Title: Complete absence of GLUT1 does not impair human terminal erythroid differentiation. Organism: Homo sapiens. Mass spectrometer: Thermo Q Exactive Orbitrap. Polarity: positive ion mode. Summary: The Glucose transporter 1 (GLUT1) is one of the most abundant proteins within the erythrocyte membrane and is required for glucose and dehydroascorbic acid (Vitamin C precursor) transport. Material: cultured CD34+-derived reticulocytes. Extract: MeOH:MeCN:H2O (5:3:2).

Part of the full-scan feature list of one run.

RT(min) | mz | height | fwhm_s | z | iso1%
1.20 | 79.0550 | 9.0e3 | 13 | - | -
1.21 | 111.0920 | 2.0e4 | 46 | - | -
1.21 | 71.0864 | 1.3e4 | 35 | - | -
1.21 | 103.0870 | 1.1e4 | 28 | - | -
1.21 | 629.1943 | 8.8e3 | 3 | - | -
1.21 | 111.1172 | 7.5e3 | 7 | - | -
1.22 | 88.0844 | 5.2e4 | 56 | - | -
1.22 | 405.0089 | 4.8e4 | 30 | - | -
1.22 | 159.1379 | 2.8e4 | 50 | - | -
1.22 | 227.1639 | 1.7e4 | 55 | - | -
1.22 | 168.9895 | 1.4e4 | 48 | - | -
1.22 | 157.9737 | 1.2e4 | 44 | - | -
1.22 | 131.1068 | 1.2e4 | 46 | - | -
1.22 | 198.0007 | 1.1e4 | 23 | - | -
1.22 | 164.9949 | 1.1e4 | 36 | - | -
1.22 | 108.5179 | 9.2e3 | 18 | - | -
1.22 | 537.1654 | 9.0e3 | 3 | - | -
1.23 | 99.0142 | 4.4e4 | 12 | - | -
1.23 | 255.2315 | 3.0e4 | 65 | - | -
1.23 | 224.0625 | 2.3e4 | 61 | - | -
1.23 | 103.0758 | 2.1e4 | 55 | - | -
1.23 | 205.0858 | 1.6e4 | 50 | - | -
1.23 | 399.3464 | 1.4e4 | 52 | - | -
1.23 | 145.0351 | 1.4e4 | 47 | - | -
1.24 | 154.9667 | 5.7e4 | 57 | - | -
1.24 | 142.9619 | 2.5e4 | 49 | - | -
1.24 | 362.9846 | 9.6e3 | 16 | - | -
1.24 | 363.0404 | 9.6e3 | 5 | - | -
1.24 | 142.0862 | 8.8e3 | 8 | - | -
1.24 | 239.2366 | 8.4e3 | 16 | - | -
1.24 | 269.2107 | 8.1e3 | 18 | - | -
1.25 | 85.0655 | 8.5e4 | 56 | - | -
1.25 | 150.0266 | 1.8e4 | 58 | - | -
1.25 | 171.1378 | 1.7e4 | 50 | - | -
1.25 | 257.2471 | 1.4e4 | 47 | - | -
1.25 | 167.0705 | 8.3e3 | 12 | - | -
1.25 | 97.0100 | 7.7e3 | 3 | - | -
1.25 | 126.1027 | 1.9e4 | 39 | - | -
1.25 | 87.5063 | 1.6e4 | 10 | - | -
1.25 | 185.1535 | 1.5e4 | 53 | - | -
1.25 | 129.0547 | 8.9e3 | 7 | - | -
1.26 | 85.0767 | 1.3e5 | 60 | - | -
1.26 | 87.0559 | 1.9e4 | 35 | - | -
1.27 | 86.0070 | 2.0e4 | 50 | - | -
1.27 | 115.0392 | 1.1e4 | 18 | - | -
1.27 | 103.0506 | 8.6e3 | 9 | - | -
1.28 | 112.9562 | 2.7e4 | 56 | - | -
1.28 | 71.0500 | 1.0e4 | 33 | - | -
1.28 | 117.9800 | 9.0e3 | 10 | - | -
1.28 | 117.0912 | 6.6e3 | 5 | - | -
1.29 | 131.0815 | 3.5e4 | 36 | - | -
1.29 | 89.9405 | 2.1e4 | 52 | - | -
1.29 | 331.2837 | 1.4e4 | 28 | - | -
1.29 | 313.2732 | 9.3e3 | 4 | - | -
1.29 | 172.1694 | 7.5e3 | 5 | - | -
1.29 | 130.0169 | 6.9e3 | 4 | - | -
1.30 | 100.9325 | 1.5e4 | 50 | - | -
1.30 | 119.0817 | 1.0e4 | 10 | - | -
1.30 | 74.0690 | 8.9e3 | 4 | - | -
1.30 | 123.9644 | 7.4e3 | 6 | - | -
1.31 | 140.9820 | 2.6e4 | 42 | - | -
1.31 | 217.0657 | 1.0e4 | 33 | - | -
1.32 | 122.0194 | 2.1e4 | 52 | - | -
1.32 | 176.0132 | 1.6e4 | 48 | - | -
1.32 | 128.1070 | 1.2e4 | 35 | - | -
1.32 | 195.1016 | 7.4e3 | 4 | - | -
1.32 | 181.1222 | 6.2e3 | 4 | - | -
1.32 | 213.1483 | 8.7e3 | 15 | - | -
1.32 | 119.0857 | 7.9e3 | 12 | - | -
1.32 | 159.9457 | 7.4e3 | 11 | - | -
1.32 | 166.0499 | 7.3e3 | 7 | - | -
1.33 | 91.0548 | 8.7e3 | 7 | - | -
1.34 | 70.5151 | 1.1e4 | 8 | - | -
1.34 | 207.9851 | 1.0e4 | 37 | - | -
1.34 | 388.0221 | 1.0e4 | 8 | - | -
1.34 | 122.0603 | 9.2e3 | 15 | - | -
1.34 | 88.9691 | 8.1e3 | 22 | - | -
1.34 | 129.9791 | 6.8e3 | 9 | - | -
1.35 | 444.0309 | 9.3e3 | 8 | - | -
1.35 | 111.9847 | 8.2e3 | 7 | - | -
1.35 | 187.1340 | 7.0e3 | 6 | - | -
1.36 | 197.1534 | 8.8e3 | 9 | - | -
1.38 | 78.9980 | 1.2e4 | 48 | - | -
1.38 | 422.1585 | 8.0e3 | 5 | - | -
1.38 | 611.1847 | 6.9e3 | 5 | - | -
1.39 | 159.9690 | 1.6e5 | 51 | - | -
1.39 | 128.0193 | 4.9e4 | 53 | - | -
1.39 | 99.0141 | 4.1e4 | 4 | - | -
1.39 | 163.1147 | 2.9e4 | 44 | - | -
1.39 | 378.1323 | 1.7e4 | 8 | - | -
1.39 | 169.0858 | 1.5e4 | 48 | - | -
1.39 | 298.0812 | 1.5e4 | 48 | - | -
1.39 | 758.2206 | 1.4e4 | 40 | - | -
1.39 | 144.1381 | 1.2e4 | 47 | - | -
1.39 | 759.2211 | 1.2e4 | 29 | - | -
1.39 | 280.1620 | 1.1e4 | 35 | - | -
1.39 | 411.9721 | 1.1e4 | 18 | - | -
1.39 | 520.1385 | 1.0e4 | 3 | - | -
1.39 | 629.1941 | 9.0e3 | 3 | - | -
1.39 | 324.2165 | 8.3e3 | 4 | - | -
1.39 | 163.9649 | 7.9e3 | 10 | - | -
1.39 | 74.0689 | 7.8e3 | 4 | - | -
1.40 | 130.0080 | 9.1e4 | 55 | - | -
1.40 | 120.0238 | 6.2e4 | 53 | - | -
1.40 | 106.9923 | 4.9e4 | 51 | - | -
1.40 | 161.0027 | 1.5e4 | 40 | - | -
1.40 | 702.2124 | 1.5e4 | 52 | 1 | 63
1.40 | 83.0223 | 1.2e4 | 28 | - | -
1.40 | 98.9618 | 7.9e3 | 9 | - | -
1.41 | 111.0556 | 2.3e4 | 60 | - | -
1.42 | 72.0287 | 1.3e4 | 44 | - | -
1.43 | 166.0499 | 6.7e3 | 2 | - | -
1.44 | 99.0142 | 4.4e4 | 9 | - | -
1.44 | 354.1290 | 1.5e4 | 12 | - | -
1.44 | 299.0613 | 1.5e4 | 48 | - | -
1.44 | 161.0960 | 1.2e4 | 38 | - | -
1.44 | 97.0097 | 9.9e3 | 13 | - | -
1.44 | 137.0821 | 9.0e3 | 6 | - | -
1.45 | 195.9934 | 1.4e4 | 49 | - | -
1.45 | 91.0281 | 1.1e4 | 16 | - | -
1.45 | 209.0919 | 9.9e3 | 3 | - | -
1.45 | 89.0716 | 8.1e3 | 3 | - | -
1.46 | 98.9561 | 1.6e4 | 42 | - | -
1.46 | 112.0065 | 1.1e4 | 28 | - | -
1.48 | 120.0810 | 2.6e5 | 9 | 1 | 12
1.48 | 79.0186 | 2.4e5 | 49 | - | -
1.48 | 137.9868 | 3.7e4 | 43 | - | -
1.48 | 141.9790 | 2.7e4 | 42 | - | -
1.48 | 143.9967 | 2.0e4 | 51 | - | -
1.48 | 100.0248 | 2.0e4 | 51 | - | -
1.48 | 628.1937 | 1.6e4 | 52 | - | -
1.48 | 148.0184 | 1.6e4 | 49 | - | -
1.48 | 167.0127 | 1.5e4 | 23 | - | -
1.48 | 97.0401 | 1.4e4 | 50 | - | -
1.48 | 162.0018 | 1.3e4 | 38 | - | -
1.48 | 303.8833 | 1.2e4 | 33 | - | -
1.48 | 229.1796 | 1.1e4 | 41 | - | -
1.48 | 151.9495 | 1.0e4 | 13 | - | -
1.48 | 154.9416 | 9.2e3 | 9 | - | -
1.48 | 197.1535 | 8.2e3 | 3 | - | -
1.48 | 743.1939 | 7.8e3 | 10 | - | -
1.48 | 130.0169 | 6.9e3 | 9 | - | -
1.48 | 232.9799 | 6.9e3 | 4 | - | -
1.49 | 149.0233 | 1.9e5 | 76 | - | -
1.49 | 125.9864 | 1.3e5 | 56 | - | -
1.49 | 116.9664 | 5.6e4 | 42 | - | -
1.49 | 167.9770 | 5.3e4 | 44 | - | -
1.49 | 142.1106 | 4.2e4 | 61 | - | -
1.49 | 143.0338 | 3.0e4 | 64 | - | -
1.49 | 402.1300 | 2.4e4 | 11 | - | -
1.49 | 142.9667 | 2.3e4 | 59 | - | -
1.49 | 373.0970 | 2.1e4 | 57 | - | -
1.49 | 213.9224 | 1.6e4 | 29 | - | -
1.49 | 208.9435 | 1.6e4 | 43 | - | -
1.49 | 150.0140 | 1.3e4 | 39 | - | -
1.49 | 157.0861 | 1.3e4 | 37 | - | -
1.49 | 227.2002 | 1.3e4 | 47 | - | -
1.49 | 109.0764 | 1.3e4 | 48 | - | -
1.49 | 87.5060 | 1.3e4 | 6 | - | -
1.49 | 301.1406 | 1.2e4 | 37 | - | -
1.49 | 184.1444 | 1.2e4 | 33 | - | -
1.49 | 90.9483 | 1.2e4 | 45 | - | -
1.49 | 200.0785 | 1.1e4 | 43 | - | -
1.49 | 464.1301 | 1.1e4 | 36 | - | -
1.49 | 520.1389 | 8.9e3 | 5 | - | -
1.49 | 118.0655 | 8.4e3 | 3 | - | -
1.50 | 121.9718 | 3.4e4 | 45 | - | -
1.50 | 555.1758 | 9.5e3 | 15 | - | -
1.50 | 684.2018 | 9.2e3 | 22 | - | -
1.50 | 447.1165 | 8.3e3 | 4 | - | -
1.50 | 111.0099 | 7.9e3 | 5 | - | -
1.50 | 172.1694 | 7.3e3 | 7 | - | -
1.50 | 238.1293 | 7.1e3 | 4 | - | -
1.50 | 269.2835 | 9.3e3 | 14 | - | -
1.51 | 742.1946 | 1.3e4 | 37 | - | -
1.51 | 153.9483 | 7.9e3 | 5 | - | -
1.51 | 150.9789 | 7.7e3 | 3 | - | -
1.52 | 167.0706 | 9.3e3 | 8 | - | -
1.52 | 165.0910 | 8.7e3 | 7 | - | -
1.53 | 237.2209 | 1.6e4 | 49 | - | -
1.53 | 137.1324 | 1.3e4 | 45 | - | -
1.53 | 87.5062 | 1.1e4 | 4 | - | -
1.54 | 537.1655 | 1.0e4 | 21 | - | -
1.54 | 164.9204 | 9.2e3 | 12 | - | -
1.54 | 269.2107 | 8.3e3 | 13 | - | -
1.54 | 173.1171 | 8.2e3 | 11 | - | -
1.54 | 124.0587 | 7.7e3 | 4 | - | -
1.54 | 110.1048 | 6.7e3 | 5 | - | -
1.55 | 112.0872 | 1.6e5 | 61 | - | -
1.55 | 162.9980 | 1.3e5 | 43 | - | -
1.55 | 88.0238 | 4.9e4 | 43 | - | -
1.55 | 143.0395 | 2.8e4 | 60 | - | -
1.55 | 167.0553 | 2.7e4 | 61 | - | -
1.55 | 190.9928 | 2.0e4 | 42 | - | -
1.55 | 159.9617 | 1.4e4 | 44 | - | -
1.55 | 83.0395 | 1.2e4 | 37 | - | -
1.55 | 241.2158 | 1.2e4 | 42 | - | -
1.55 | 122.0603 | 1.2e4 | 8 | - | -
1.55 | 217.9598 | 1.1e4 | 28 | - | -
1.55 | 90.9772 | 1.0e4 | 31 | - | -
